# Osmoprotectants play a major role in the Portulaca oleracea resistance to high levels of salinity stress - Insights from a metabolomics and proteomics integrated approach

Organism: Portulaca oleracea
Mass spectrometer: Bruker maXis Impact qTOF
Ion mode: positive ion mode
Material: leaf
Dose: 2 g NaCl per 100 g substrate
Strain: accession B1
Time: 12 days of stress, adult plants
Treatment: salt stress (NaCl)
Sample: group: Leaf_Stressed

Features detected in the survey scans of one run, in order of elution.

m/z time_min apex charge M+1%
158.0 17.12 2.4e3 - -
77.5 17.12 2.1e3 - -
271.9 17.13 2.1e3 - -
253.0 17.13 1.7e3 - -
277.9 17.14 1.8e3 - -
179.0 17.15 2.5e3 - -
204.0 17.15 1.7e3 - -
318.9 17.15 2.5e3 - -
300.9 17.15 1.4e3 - -
276.9 17.16 1.8e3 - -
109.0 17.16 2.1e3 - -
124.1 17.16 1.3e3 - -
204.0 17.17 1.9e3 - -
131.0 17.17 2.5e3 - -
123.0 17.19 2.2e3 - -
151.9 17.19 1.6e3 - -
191.0 17.19 1.6e3 - -
190.0 17.20 1.6e3 - -
228.0 17.20 1.3e3 - -
103.0 17.20 1.2e3 - -
131.0 17.21 2.8e3 - -
202.0 17.21 1.6e3 - -
175.0 17.21 1.2e3 - -
251.0 17.21 1.2e3 - -
282.9 17.22 2.3e3 - -
295.9 17.22 2.7e3 - -
323.9 17.23 2.0e3 - -
112.0 17.23 1.4e3 - -
381.8 17.24 1.4e3 - -
280.9 17.24 1.2e3 - -
471.8 17.24 1.7e3 - -
426.8 17.25 2.0e3 - -
258.9 17.25 1.5e3 - -
237.0 17.25 1.1e3 - -
275.9 17.25 2.1e3 - -
200.0 17.26 2.6e3 - -
161.0 17.26 1.6e3 - -
338.0 17.26 2.6e3 - -
109.0 17.28 1.3e3 - -
271.9 17.29 1.5e3 - -
103.1 17.29 1.1e3 - -
175.0 17.29 2.9e3 - -
149.0 17.29 2.5e3 - -
190.0 17.29 2.3e3 - -
149.0 17.29 1.1e3 - -
151.9 17.30 2.9e3 - -
167.0 17.30 2.6e3 - -
284.8 17.30 1.2e3 - -
313.9 17.30 1.7e3 - -
172.0 17.31 3.0e3 - -
176.0 17.31 2.5e3 - -
426.8 17.32 1.2e3 - -
264.9 17.32 1.7e3 - -
204.0 17.33 2.9e3 - -
174.0 17.34 2.3e3 - -
149.0 17.34 2.0e3 - -
177.0 17.35 2.9e3 - -
231.9 17.35 2.0e3 - -
194.1 17.35 1.5e3 - -
161.0 17.36 1.8e3 - -
225.1 17.36 1.5e3 - -
185.0 17.36 1.6e3 - -
79.0 17.37 1.2e3 - -
104.5 17.38 2.9e3 - -
103.1 17.38 1.3e3 - -
200.0 17.39 1.8e3 - -
202.0 17.40 1.7e3 - -
115.0 17.40 1.6e3 - -
295.9 17.41 2.3e3 - -
161.0 17.41 2.0e3 - -
196.0 17.41 2.6e3 - -
471.8 17.42 1.5e3 - -
115.0 17.43 1.9e3 - -
275.9 17.44 1.9e3 - -
282.9 17.44 1.5e3 - -
305.9 17.45 2.4e3 - -
83.0 17.45 1.7e3 - -
280.9 17.45 1.8e3 - -
246.9 17.45 1.6e3 - -
179.0 17.46 1.8e3 - -
119.1 17.46 1.5e3 - -
258.9 17.46 1.3e3 - -
162.0 17.47 1.2e3 - -
295.9 17.47 2.8e3 - -
287.9 17.47 1.8e3 - -
237.0 17.47 1.3e3 - -
264.9 17.48 2.1e3 - -
426.8 17.49 2.3e3 - -
172.0 17.50 2.6e3 - -
158.0 17.50 1.4e3 - -
381.8 17.50 1.4e3 - -
102.1 17.53 3.0e3 - -
103.1 17.53 1.2e3 - -
99.9 17.56 1.1e3 - -
144.0 17.56 2.0e3 - -
183.0 17.58 1.8e3 - -
194.1 17.59 1.9e3 - -
86.5 17.63 1.6e3 - -
161.0 17.63 1.3e3 - -
426.8 17.64 1.5e3 - -
103.1 17.65 1.5e3 - -
98.0 17.66 2.3e3 - -
100.5 17.68 1.6e3 - -
149.0 17.68 1.4e3 - -
204.0 17.69 2.2e3 - -
183.0 17.69 1.8e3 - -
149.0 17.71 1.5e3 - -
98.0 17.72 2.3e3 - -
109.5 17.73 1.3e3 - -
89.0 17.74 1.2e3 - -
107.5 17.75 1.5e3 - -
119.1 17.76 1.5e3 - -
149.0 17.78 1.8e3 - -
154.0 17.80 1.4e3 - -
106.0 17.82 1.7e3 - -
119.1 17.83 1.4e3 - -
104.5 17.85 1.6e3 - -
98.0 17.85 1.3e3 - -
95.0 17.88 1.3e3 - -
149.0 17.88 1.6e3 - -
105.0 17.92 1.7e3 - -
98.0 17.95 1.5e3 - -
105.0 17.95 1.5e3 - -
149.0 17.97 1.8e3 - -
90.9 18.01 1.7e3 - -
174.0 18.01 1.3e3 - -
96.5 18.02 1.3e3 - -
98.0 18.05 1.1e3 - -
119.1 18.06 1.5e3 - -
78.0 18.06 1.6e3 - -
146.0 18.06 1.3e3 - -
172.0 18.09 1.6e3 - -
96.5 18.10 1.5e3 - -
149.0 18.11 2.1e3 - -
204.0 18.11 1.6e3 - -
108.5 18.12 2.0e3 - -
105.0 18.12 1.6e3 - -
119.1 18.15 1.8e3 - -
95.5 18.17 1.3e3 - -
204.0 18.17 1.2e3 - -
108.5 18.18 1.4e3 - -
105.0 18.18 1.7e3 - -
178.0 18.22 1.8e3 - -
96.5 18.29 1.3e3 - -
149.0 18.32 2.1e3 - -
96.5 18.38 1.7e3 - -
119.1 18.38 1.6e3 - -
119.1 18.53 1.6e3 - -
119.1 18.62 1.5e3 - -
97.0 18.63 1.8e3 - -
149.0 18.64 2.3e3 - -
102.1 18.68 1.4e3 - -
107.0 18.73 1.5e3 - -
201.0 18.78 1.6e3 - -
96.5 18.79 1.7e3 - -
132.0 18.85 1.5e3 - -
97.0 18.86 1.4e3 - -
102.1 18.87 1.4e3 - -
135.9 18.88 1.3e3 - -
98.5 18.92 1.7e3 - -
201.0 18.95 1.4e3 - -
285.3 18.98 1.1e3 - -
175.0 19.07 1.2e3 - -
119.1 19.08 1.7e3 - -
96.5 19.17 1.6e3 - -
114.0 19.18 1.5e3 - -
97.0 19.19 1.2e3 - -
119.1 19.20 1.5e3 - -
102.1 19.24 1.5e3 - -
285.3 19.39 1.3e3 - -
119.1 19.45 1.8e3 - -
96.5 19.50 1.9e3 - -
238.0 19.52 1.4e3 - -
220.0 19.58 1.6e3 - -
96.0 19.61 1.2e3 - -
119.1 19.63 1.4e3 - -
236.0 19.75 1.8e3 - -
96.5 19.76 1.6e3 - -
238.0 19.76 1.5e3 - -
119.1 19.79 1.4e3 - -
96.0 19.81 1.5e3 - -
105.0 19.85 2.3e3 - -
220.0 19.88 2.3e3 - -
119.1 19.88 1.4e3 - -
175.0 19.91 1.4e3 - -
220.0 19.96 1.5e3 - -
119.1 20.07 1.8e3 - -
238.0 20.09 1.3e3 - -
